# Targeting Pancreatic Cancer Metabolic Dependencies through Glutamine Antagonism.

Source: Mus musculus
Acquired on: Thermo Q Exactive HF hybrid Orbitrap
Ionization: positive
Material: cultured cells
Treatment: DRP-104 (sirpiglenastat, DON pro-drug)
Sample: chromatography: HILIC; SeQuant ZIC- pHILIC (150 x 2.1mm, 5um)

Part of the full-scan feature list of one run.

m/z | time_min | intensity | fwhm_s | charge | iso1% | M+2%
484.104 | 11.69 | 5.2e4 | 17 | - | - | -
134.044 | 11.69 | 4.3e4 | 13 | - | - | -
273.017 | 11.69 | 3.9e4 | 5 | - | - | -
100.056 | 11.69 | 3.4e4 | 13 | - | - | -
127.073 | 11.69 | 3.3e4 | 12 | - | - | -
272.171 | 11.69 | 3.2e4 | 5 | - | - | -
72.045 | 11.71 | 6.2e4 | 12 | - | - | -
301.142 | 11.71 | 4.6e4 | 8 | - | - | -
152.057 | 11.71 | 3.3e4 | 22 | - | - | -
212.149 | 11.73 | 1.5e5 | 28 | - | - | -
212.038 | 11.73 | 1.4e5 | 12 | - | - | -
245.076 | 11.73 | 3.5e4 | 9 | - | - | -
155.043 | 11.76 | 2.5e5 | 8 | - | - | -
121.845 | 11.76 | 8.3e4 | 9 | - | - | -
78.003 | 11.76 | 5.0e4 | 6 | - | - | -
420.013 | 11.76 | 4.4e4 | 9 | - | - | -
146.081 | 11.76 | 3.5e4 | 18 | - | - | -
212.151 | 11.78 | 1.9e5 | 78 | - | - | -
213.095 | 11.78 | 1.9e5 | 15 | - | - | -
138.055 | 11.78 | 7.9e4 | 14 | - | - | -
212.207 | 11.78 | 5.4e4 | 10 | - | - | -
381.072 | 11.78 | 5.0e4 | 7 | - | - | -
788.670 | 11.78 | 4.4e4 | 20 | - | - | -
316.982 | 11.78 | 4.3e4 | 11 | - | - | -
759.570 | 11.78 | 4.2e4 | 24 | - | - | -
204.134 | 11.78 | 4.0e4 | 10 | - | - | -
563.227 | 11.78 | 3.5e4 | 12 | - | - | -
771.606 | 11.78 | 3.4e4 | 15 | - | - | -
121.868 | 11.80 | 1.6e5 | 9 | - | - | -
202.071 | 11.80 | 1.2e5 | 10 | - | - | -
148.029 | 11.80 | 1.1e5 | 12 | - | - | -
546.200 | 11.80 | 7.8e4 | 21 | - | - | -
101.060 | 11.80 | 7.7e4 | 13 | - | - | -
584.156 | 11.80 | 6.8e4 | 11 | - | - | -
779.269 | 11.80 | 6.8e4 | 9 | - | - | -
815.632 | 11.80 | 5.7e4 | 41 | - | - | -
816.643 | 11.80 | 5.3e4 | 7 | - | - | -
693.253 | 11.80 | 4.8e4 | 10 | - | - | -
212.769 | 11.80 | 3.5e4 | 12 | - | - | -
118.086 | 11.82 | 2.6e5 | 11 | - | - | -
148.027 | 11.82 | 2.3e5 | 7 | - | - | -
85.029 | 11.82 | 2.1e5 | 13 | - | - | -
107.066 | 11.82 | 2.0e5 | 13 | - | - | -
147.995 | 11.82 | 1.0e5 | 10 | - | - | -
87.056 | 11.82 | 7.8e4 | 15 | - | - | -
204.087 | 11.82 | 7.6e4 | 14 | - | - | -
100.076 | 11.82 | 7.2e4 | 25 | - | - | -
306.128 | 11.82 | 7.0e4 | 9 | - | - | -
147.668 | 11.82 | 6.3e4 | 10 | - | - | -
148.453 | 11.82 | 5.8e4 | 10 | - | - | -
263.073 | 11.82 | 4.4e4 | 7 | - | - | -
211.423 | 11.82 | 4.0e4 | 15 | - | - | -
192.024 | 11.85 | 2.6e5 | 12 | - | - | -
121.825 | 11.85 | 2.4e5 | 10 | - | - | -
77.969 | 11.85 | 1.9e5 | 10 | - | - | -
131.034 | 11.85 | 1.8e5 | 10 | - | - | -
153.077 | 11.85 | 1.2e5 | 10 | - | - | -
353.050 | 11.85 | 1.2e5 | 8 | - | - | -
85.042 | 11.85 | 1.1e5 | 14 | - | - | -
153.071 | 11.85 | 9.5e4 | 10 | - | - | -
331.069 | 11.85 | 8.3e4 | 10 | - | - | -
79.042 | 11.85 | 6.4e4 | 14 | - | - | -
148.488 | 11.85 | 5.0e4 | 10 | - | - | -
275.105 | 11.88 | 1.1e5 | 32 | - | - | -
148.125 | 11.88 | 1.1e5 | 11 | - | - | -
226.037 | 11.88 | 1.0e5 | 13 | - | - | -
121.889 | 11.88 | 8.3e4 | 17 | - | - | -
745.591 | 11.88 | 7.8e4 | 17 | - | - | -
147.996 | 11.88 | 7.4e4 | 11 | - | - | -
125.071 | 11.88 | 6.1e4 | 20 | - | - | -
213.123 | 11.88 | 5.0e4 | 9 | - | - | -
470.142 | 11.88 | 4.5e4 | 12 | - | - | -
151.061 | 11.88 | 4.3e4 | 48 | - | - | -
88.058 | 11.88 | 3.4e4 | 11 | - | - | -
121.821 | 11.90 | 2.4e5 | 8 | - | - | -
77.991 | 11.90 | 2.2e5 | 9 | - | - | -
77.980 | 11.90 | 1.7e5 | 5 | - | - | -
121.864 | 11.90 | 1.6e5 | 7 | - | - | -
329.192 | 11.90 | 1.5e5 | 12 | - | - | -
78.002 | 11.90 | 1.4e5 | 7 | - | - | -
375.088 | 11.90 | 1.3e5 | 11 | - | - | -
184.111 | 11.90 | 1.2e5 | 18 | - | - | -
353.107 | 11.90 | 1.2e5 | 16 | - | - | -
77.956 | 11.90 | 1.1e5 | 5 | - | - | -
513.136 | 11.90 | 1.0e5 | 13 | - | - | -
121.885 | 11.90 | 9.3e4 | 16 | - | - | -
121.861 | 11.90 | 9.0e4 | 32 | - | - | -
425.042 | 11.90 | 7.0e4 | 33 | - | - | -
359.147 | 11.90 | 6.3e4 | 13 | - | - | -
93.717 | 11.90 | 5.4e4 | 15 | - | - | -
800.649 | 11.90 | 4.9e4 | 13 | - | - | -
171.138 | 11.90 | 4.5e4 | 49 | - | - | -
100.112 | 11.90 | 3.7e4 | 22 | - | - | -
183.485 | 11.92 | 2.0e5 | 9 | - | - | -
184.043 | 11.92 | 1.5e5 | 8 | - | - | -
80.974 | 11.92 | 7.3e4 | 7 | - | - | -
212.206 | 11.92 | 6.9e4 | 18 | - | - | -
815.696 | 11.92 | 6.4e4 | 14 | - | - | -
378.013 | 11.92 | 4.3e4 | 5 | - | - | -
785.651 | 11.92 | 4.0e4 | 15 | - | - | -
77.980 | 11.94 | 2.4e5 | 11 | - | - | -
77.992 | 11.94 | 2.3e5 | 10 | - | - | -
487.383 | 11.94 | 2.2e5 | 21 | - | - | -
78.002 | 11.94 | 1.1e5 | 7 | - | - | -
121.852 | 11.94 | 1.0e5 | 7 | - | - | -
77.984 | 11.94 | 9.8e4 | 20 | - | - | -
77.985 | 11.94 | 9.5e4 | 20 | - | - | -
184.131 | 11.94 | 8.0e4 | 21 | - | - | -
184.139 | 11.94 | 7.7e4 | 8 | - | - | -
184.013 | 11.94 | 7.5e4 | 10 | - | - | -
77.954 | 11.94 | 4.2e4 | 30 | - | - | -
300.006 | 11.94 | 3.9e4 | 11 | - | - | -
212.038 | 11.97 | 1.5e5 | 35 | - | - | -
121.861 | 11.97 | 1.3e5 | 5 | - | - | -
77.988 | 11.97 | 1.2e5 | 17 | - | - | -
121.816 | 11.97 | 1.1e5 | 18 | - | - | -
121.794 | 11.97 | 5.4e4 | 13 | - | - | -
449.086 | 11.99 | 2.4e5 | 16 | - | - | -
397.155 | 11.99 | 1.7e5 | 7 | - | - | -
77.958 | 11.99 | 1.5e5 | 10 | - | - | -
213.093 | 11.99 | 1.4e5 | 23 | - | - | -
121.799 | 11.99 | 1.4e5 | 20 | - | - | -
78.003 | 11.99 | 1.3e5 | 14 | - | - | -
121.888 | 11.99 | 1.1e5 | 9 | - | - | -
423.181 | 11.99 | 9.8e4 | 29 | - | - | -
308.578 | 11.99 | 9.7e4 | 24 | - | - | -
297.587 | 11.99 | 8.8e4 | 19 | - | - | -
202.977 | 11.99 | 8.4e4 | 40 | - | - | -
397.164 | 11.99 | 7.5e4 | 27 | - | - | -
77.946 | 11.99 | 6.8e4 | 24 | - | - | -
121.777 | 11.99 | 6.5e4 | 26 | - | - | -
445.163 | 11.99 | 5.5e4 | 20 | - | - | -
78.025 | 11.99 | 5.1e4 | 24 | - | - | -
579.228 | 11.99 | 4.8e4 | 14 | - | - | -
77.935 | 11.99 | 4.8e4 | 32 | - | - | -
80.974 | 12.01 | 1.1e5 | 17 | - | - | -
71.073 | 12.01 | 1.1e5 | 11 | - | - | -
215.094 | 12.01 | 1.0e5 | 10 | - | - | -
183.991 | 12.01 | 1.0e5 | 26 | - | - | -
307.574 | 12.01 | 9.5e4 | 12 | - | - | -
183.895 | 12.01 | 9.2e4 | 26 | - | - | -
429.101 | 12.01 | 9.0e4 | 4 | - | - | -
184.153 | 12.01 | 8.4e4 | 25 | - | - | -
327.007 | 12.01 | 7.2e4 | 92 | - | - | -
572.185 | 12.01 | 6.4e4 | 13 | - | - | -
327.571 | 12.01 | 6.0e4 | 22 | - | - | -
77.979 | 12.04 | 1.8e5 | 7 | - | - | -
185.030 | 12.04 | 1.2e5 | 19 | - | - | -
77.957 | 12.04 | 1.2e5 | 23 | - | - | -
77.966 | 12.04 | 1.2e5 | 15 | - | - | -
121.855 | 12.04 | 1.1e5 | 16 | - | - | -
748.614 | 12.04 | 9.1e4 | 48 | - | - | -
183.310 | 12.04 | 8.8e4 | 23 | - | - | -
77.995 | 12.04 | 7.8e4 | 14 | - | - | -
329.004 | 12.04 | 7.6e4 | 107 | - | - | -
118.038 | 12.04 | 7.4e4 | 13 | - | - | -
121.859 | 12.04 | 7.4e4 | 26 | - | - | -
121.815 | 12.04 | 6.9e4 | 32 | - | - | -
405.094 | 12.04 | 6.7e4 | 19 | - | - | -
244.039 | 12.04 | 6.4e4 | 22 | - | - | -
183.661 | 12.04 | 6.2e4 | 14 | - | - | -
943.647 | 12.04 | 5.1e4 | 19 | - | - | -
550.203 | 12.06 | 2.2e5 | 10 | - | - | -
77.981 | 12.06 | 2.1e5 | 10 | - | - | -
121.800 | 12.06 | 1.5e5 | 12 | - | - | -
121.856 | 12.06 | 1.0e5 | 12 | - | - | -
77.997 | 12.06 | 8.6e4 | 13 | - | - | -
487.205 | 12.06 | 8.1e4 | 23 | - | - | -
367.014 | 12.06 | 7.3e4 | 12 | - | - | -
93.719 | 12.06 | 7.1e4 | 19 | - | - | -
77.946 | 12.06 | 6.6e4 | 30 | - | - | -
121.778 | 12.06 | 6.1e4 | 17 | - | - | -
87.213 | 12.06 | 4.5e4 | 32 | - | - | -
592.159 | 12.06 | 4.4e4 | 12 | - | - | -
104.635 | 12.06 | 3.4e4 | 14 | - | - | -
473.137 | 12.09 | 1.7e5 | 26 | - | - | -
119.058 | 12.09 | 1.6e5 | 8 | - | - | -
78.003 | 12.09 | 1.4e5 | 8 | - | - | -
158.154 | 12.09 | 1.3e5 | 58 | - | - | -
88.076 | 12.09 | 9.9e4 | 24 | - | - | -
361.073 | 12.09 | 8.2e4 | 12 | - | - | -
121.828 | 12.09 | 6.6e4 | 11 | - | - | -
179.048 | 12.09 | 5.5e4 | 9 | - | - | -
160.180 | 12.09 | 5.2e4 | 25 | - | - | -
323.144 | 12.09 | 5.1e4 | 10 | - | - | -
487.386 | 12.11 | 2.1e5 | 8 | - | - | -
77.980 | 12.11 | 2.1e5 | 8 | - | - | -
79.044 | 12.11 | 1.8e5 | 12 | - | - | -
101.035 | 12.11 | 1.6e5 | 13 | - | - | -
166.062 | 12.11 | 1.3e5 | 27 | - | - | -
121.850 | 12.11 | 1.2e5 | 8 | - | - | -
121.888 | 12.11 | 1.2e5 | 16 | - | - | -
77.973 | 12.11 | 1.0e5 | 19 | - | - | -
264.054 | 12.11 | 9.9e4 | 21 | - | - | -
77.996 | 12.11 | 9.7e4 | 24 | - | - | -
121.829 | 12.11 | 8.8e4 | 27 | - | - | -
121.876 | 12.11 | 8.4e4 | 23 | - | - | -
121.849 | 12.11 | 8.1e4 | 39 | - | - | -
285.118 | 12.11 | 7.6e4 | 20 | - | - | -
77.983 | 12.11 | 7.2e4 | 39 | - | - | -
72.056 | 12.11 | 7.2e4 | 9 | - | - | -
121.872 | 12.11 | 6.8e4 | 36 | - | - | -
121.839 | 12.11 | 5.6e4 | 24 | - | - | -
121.878 | 12.11 | 5.5e4 | 18 | - | - | -
788.669 | 12.11 | 5.2e4 | 9 | - | - | -
183.971 | 12.11 | 5.1e4 | 18 | - | - | -
263.049 | 12.13 | 2.5e5 | 48 | - | - | -
77.992 | 12.13 | 2.1e5 | 13 | - | - | -
77.958 | 12.13 | 1.7e5 | 11 | - | - | -
184.125 | 12.13 | 1.7e5 | 8 | - | - | -
74.024 | 12.13 | 1.2e5 | 12 | - | - | -
185.122 | 12.13 | 1.1e5 | 15 | - | - | -
172.116 | 12.13 | 9.5e4 | 26 | - | - | -
443.091 | 12.13 | 9.4e4 | 9 | - | - | -
184.841 | 12.13 | 8.9e4 | 20 | - | - | -
183.662 | 12.13 | 7.7e4 | 9 | - | - | -
183.898 | 12.13 | 7.4e4 | 23 | - | - | -
100.051 | 12.13 | 6.6e4 | 15 | - | - | -
423.073 | 12.13 | 6.5e4 | 6 | - | - | -
167.070 | 12.13 | 5.4e4 | 17 | - | - | -
121.755 | 12.13 | 4.8e4 | 27 | - | - | -
125.587 | 12.13 | 4.5e4 | 14 | - | - | -
184.042 | 12.15 | 2.4e5 | 23 | - | - | -
166.026 | 12.15 | 2.2e5 | 23 | - | - | -
194.084 | 12.15 | 1.7e5 | 68 | - | - | -
184.023 | 12.15 | 1.4e5 | 19 | - | - | -
116.034 | 12.15 | 1.4e5 | 9 | - | - | -
184.170 | 12.15 | 1.2e5 | 10 | - | - | -
399.128 | 12.15 | 1.1e5 | 14 | - | - | -
198.052 | 12.15 | 1.0e5 | 6 | - | - | -
765.125 | 12.15 | 8.9e4 | 10 | - | - | -
183.937 | 12.15 | 6.4e4 | 17 | - | - | -
929.668 | 12.15 | 6.4e4 | 12 | - | - | -
121.827 | 12.15 | 5.9e4 | 39 | - | - | -
420.330 | 12.15 | 5.3e4 | 37 | - | - | -
77.028 | 12.15 | 4.9e4 | 8 | - | - | -
355.287 | 12.15 | 4.7e4 | 39 | - | - | -
184.031 | 12.17 | 1.6e5 | 21 | - | - | -
87.100 | 12.17 | 1.2e5 | 22 | - | - | -
421.109 | 12.17 | 1.2e5 | 14 | - | - | -
204.087 | 12.17 | 8.0e4 | 18 | - | - | -
183.896 | 12.17 | 7.0e4 | 25 | - | - | -
93.718 | 12.17 | 5.3e4 | 22 | - | - | -
121.873 | 12.17 | 5.1e4 | 19 | - | - | -
400.243 | 12.17 | 4.7e4 | 217 | - | - | -
371.314 | 12.17 | 4.0e4 | 6 | - | - | -
726.912 | 12.17 | 3.1e4 | 7 | - | - | -
92.047 | 12.19 | 2.3e5 | 14 | - | - | -
77.991 | 12.19 | 2.1e5 | 6 | - | - | -
140.011 | 12.19 | 2.0e5 | 32 | - | - | -
309.128 | 12.19 | 2.0e5 | 13 | - | - | -
487.376 | 12.19 | 2.0e5 | 8 | - | - | -
78.002 | 12.19 | 1.3e5 | 7 | - | - | -
238.044 | 12.19 | 1.2e5 | 12 | - | - | -
121.854 | 12.19 | 8.7e4 | 29 | - | - | -
121.045 | 12.19 | 6.3e4 | 10 | - | - | -
121.876 | 12.19 | 5.4e4 | 24 | - | - | -
243.206 | 12.19 | 5.0e4 | 10 | - | - | -
121.812 | 12.19 | 4.6e4 | 23 | - | - | -
121.821 | 12.22 | 2.4e5 | 9 | - | - | -
264.047 | 12.22 | 2.3e5 | 43 | - | - | -
168.069 | 12.22 | 1.3e5 | 12 | - | - | -
77.986 | 12.22 | 9.6e4 | 29 | - | - | -
487.070 | 12.22 | 8.6e4 | 19 | - | - | -
743.141 | 12.22 | 8.0e4 | 12 | - | - | -
126.003 | 12.22 | 5.9e4 | 24 | - | - | -
121.889 | 12.24 | 9.6e4 | 16 | - | - | -
77.958 | 12.24 | 8.8e4 | 38 | - | - | -
487.558 | 12.24 | 6.3e4 | 9 | - | - | -
113.071 | 12.24 | 5.8e4 | 34 | - | - | -
77.974 | 12.24 | 5.8e4 | 13 | - | - | -
212.206 | 12.24 | 5.2e4 | 29 | - | - | -
121.778 | 12.24 | 5.1e4 | 14 | - | - | -
77.993 | 12.26 | 2.0e5 | 8 | - | - | -
83.061 | 12.26 | 1.6e5 | 21 | - | - | -
121.800 | 12.26 | 1.0e5 | 9 | - | - | -
582.208 | 12.26 | 5.9e4 | 10 | - | - | -
99.056 | 12.26 | 5.4e4 | 81 | - | - | -
86.065 | 12.26 | 5.2e4 | 16 | - | - | -
121.823 | 12.28 | 2.3e5 | 14 | - | - | -
77.970 | 12.28 | 2.2e5 | 17 | - | - | -
489.112 | 12.28 | 1.7e5 | 12 | - | - | -
331.110 | 12.28 | 1.2e5 | 15 | - | - | -
212.040 | 12.28 | 1.1e5 | 21 | - | - | -
78.003 | 12.28 | 1.1e5 | 20 | - | - | -
102.128 | 12.28 | 5.5e4 | 32 | - | - | -
749.621 | 12.28 | 5.4e4 | 17 | - | - | -
458.054 | 12.28 | 5.1e4 | 10 | - | - | -
77.992 | 12.30 | 2.2e5 | 7 | - | - | -
121.868 | 12.30 | 2.1e5 | 7 | - | - | -
340.027 | 12.30 | 1.7e5 | 40 | - | - | -
77.981 | 12.30 | 1.5e5 | 20 | - | - | -
271.103 | 12.30 | 8.2e4 | 16 | - | - | -
241.154 | 12.30 | 4.9e4 | 72 | - | - | -
378.068 | 12.30 | 4.9e4 | 8 | - | - | -
790.620 | 12.30 | 4.7e4 | 43 | - | - | -
166.107 | 12.30 | 3.7e4 | 9 | - | - | -
96.064 | 12.30 | 3.4e4 | 26 | - | - | -
121.846 | 12.33 | 2.1e5 | 8 | - | - | -
77.992 | 12.33 | 1.4e5 | 9 | - | - | -
176.102 | 12.33 | 9.6e4 | 12 | - | - | -
78.004 | 12.33 | 9.0e4 | 10 | - | - | -
360.148 | 12.33 | 8.8e4 | 20 | - | - | -
124.087 | 12.33 | 5.6e4 | 42 | - | - | -
445.163 | 12.33 | 5.0e4 | 10 | - | - | -
365.104 | 12.35 | 1.4e5 | 14 | - | - | -
436.072 | 12.35 | 1.2e5 | 13 | - | - | -
159.076 | 12.35 | 1.1e5 | 14 | - | - | -
176.103 | 12.35 | 9.1e4 | 12 | - | - | -
253.008 | 12.35 | 9.0e4 | 8 | - | - | -
173.020 | 12.35 | 7.8e4 | 15 | - | - | -
246.155 | 12.35 | 7.5e4 | 14 | - | - | -
365.206 | 12.35 | 7.4e4 | 10 | - | - | -
228.036 | 12.35 | 6.5e4 | 19 | - | - | -
163.133 | 12.35 | 6.4e4 | 24 | - | - | -
123.040 | 12.35 | 4.7e4 | 49 | - | - | -
487.209 | 12.35 | 4.6e4 | 13 | - | - | -
190.106 | 12.35 | 3.5e4 | 8 | - | - | -
250.093 | 12.37 | 2.1e5 | 14 | - | - | -
121.866 | 12.37 | 1.9e5 | 5 | - | - | -
77.969 | 12.37 | 1.8e5 | 13 | - | - | -
219.097 | 12.37 | 5.5e4 | 5 | - | - | -
211.423 | 12.37 | 3.5e4 | 30 | - | - | -
136.062 | 12.39 | 1.1e5 | 41 | - | - | -
298.096 | 12.39 | 7.8e4 | 12 | - | - | -
231.133 | 12.39 | 5.6e4 | 22 | - | - | -
121.801 | 12.39 | 5.6e4 | 11 | - | - | -
213.123 | 12.39 | 5.4e4 | 17 | - | - | -
142.086 | 12.39 | 4.4e4 | 33 | - | - | -
179.048 | 12.39 | 4.2e4 | 28 | - | - | -
157.080 | 12.39 | 3.3e4 | 29 | - | - | -
520.105 | 12.41 | 2.5e5 | 17 | 1 | 15 | -
168.069 | 12.41 | 1.2e5 | 54 | - | - | -
88.076 | 12.41 | 9.3e4 | 13 | - | - | -
239.138 | 12.41 | 7.7e4 | 142 | - | - | -
428.177 | 12.41 | 7.3e4 | 17 | - | - | -
184.045 | 12.41 | 7.1e4 | 20 | - | - | -
542.086 | 12.41 | 5.5e4 | 7 | - | - | -
745.591 | 12.41 | 4.7e4 | 34 | - | - | -
151.061 | 12.41 | 3.8e4 | 33 | - | - | -
70.066 | 12.41 | 3.5e4 | 13 | - | - | -
184.002 | 12.41 | 3.3e4 | 16 | - | - | -
121.824 | 12.43 | 1.5e5 | 7 | - | - | -
121.868 | 12.43 | 1.3e5 | 4 | - | - | -
77.970 | 12.43 | 9.6e4 | 7 | - | - | -
109.076 | 12.43 | 6.2e4 | 121 | - | - | -
77.959 | 12.43 | 5.5e4 | 15 | - | - | -
770.602 | 12.43 | 5.3e4 | 36 | - | - | -
188.054 | 12.43 | 5.1e4 | 8 | - | - | -
219.097 | 12.43 | 4.1e4 | 8 | - | - | -
228.232 | 12.43 | 3.8e4 | 7 | - | - | -
549.129 | 12.43 | 3.3e4 | 17 | - | - | -
187.144 | 12.45 | 4.7e4 | 8 | - | - | -
173.165 | 12.45 | 4.1e4 | 31 | - | - | -
128.071 | 12.45 | 4.0e4 | 13 | - | - | -
198.124 | 12.45 | 3.8e4 | 77 | - | - | -
117.102 | 12.45 | 3.2e4 | 10 | - | - | -
721.590 | 12.48 | 8.9e4 | 29 | - | - | -
184.103 | 12.48 | 6.4e4 | 12 | - | - | -
121.854 | 12.48 | 4.4e4 | 18 | - | - | -
193.133 | 12.48 | 4.2e4 | 22 | - | - | -
77.997 | 12.48 | 3.7e4 | 16 | - | - | -
297.047 | 12.50 | 2.6e5 | 13 | - | - | -
629.107 | 12.50 | 1.3e5 | 10 | - | - | -
121.819 | 12.50 | 1.2e5 | 18 | - | - | -
121.864 | 12.50 | 1.1e5 | 7 | - | - | -
172.116 | 12.50 | 1.1e5 | 129 | - | - | -
121.862 | 12.50 | 8.6e4 | 8 | - | - | -
228.195 | 12.50 | 8.3e4 | 80 | - | - | -
703.572 | 12.50 | 7.7e4 | 26 | 1 | 43 | -
217.081 | 12.50 | 6.4e4 | 15 | - | - | -
234.024 | 12.50 | 5.8e4 | 15 | - | - | -
290.019 | 12.50 | 5.8e4 | 13 | - | - | -
257.149 | 12.50 | 5.7e4 | 38 | - | - | -
96.045 | 12.50 | 4.9e4 | 28 | - | - | -
202.180 | 12.50 | 4.9e4 | 33 | - | - | -
580.071 | 12.50 | 4.7e4 | 18 | - | - | -
121.851 | 12.50 | 3.6e4 | 7 | - | - | -
227.175 | 12.50 | 3.6e4 | 26 | - | - | -
121.842 | 12.52 | 1.7e5 | 7 | - | - | -
183.482 | 12.52 | 1.7e5 | 12 | - | - | -
121.865 | 12.52 | 1.6e5 | 8 | - | - | -
395.108 | 12.52 | 1.6e5 | 11 | - | - | -
77.968 | 12.52 | 1.5e5 | 7 | - | - | -
526.092 | 12.52 | 1.4e5 | 8 | - | - | -
213.015 | 12.52 | 1.4e5 | 12 | - | - | -
393.034 | 12.52 | 1.4e5 | 13 | - | - | -
132.077 | 12.52 | 1.3e5 | 15 | - | - | -
548.126 | 12.52 | 1.1e5 | 20 | - | - | -
651.090 | 12.52 | 9.0e4 | 11 | - | - | -
548.075 | 12.52 | 8.9e4 | 9 | - | - | -
423.129 | 12.52 | 6.2e4 | 9 | - | - | -
121.853 | 12.52 | 5.0e4 | 11 | - | - | -
230.042 | 12.52 | 4.9e4 | 11 | - | - | -
375.024 | 12.52 | 3.6e4 | 16 | - | - | -
332.084 | 12.52 | 3.5e4 | 7 | - | - | -
184.128 | 12.52 | 3.4e4 | 15 | - | - | -
213.095 | 12.54 | 1.8e5 | 8 | - | - | -
353.013 | 12.54 | 1.6e5 | 13 | - | - | -
787.665 | 12.54 | 9.7e4 | 25 | - | - | -
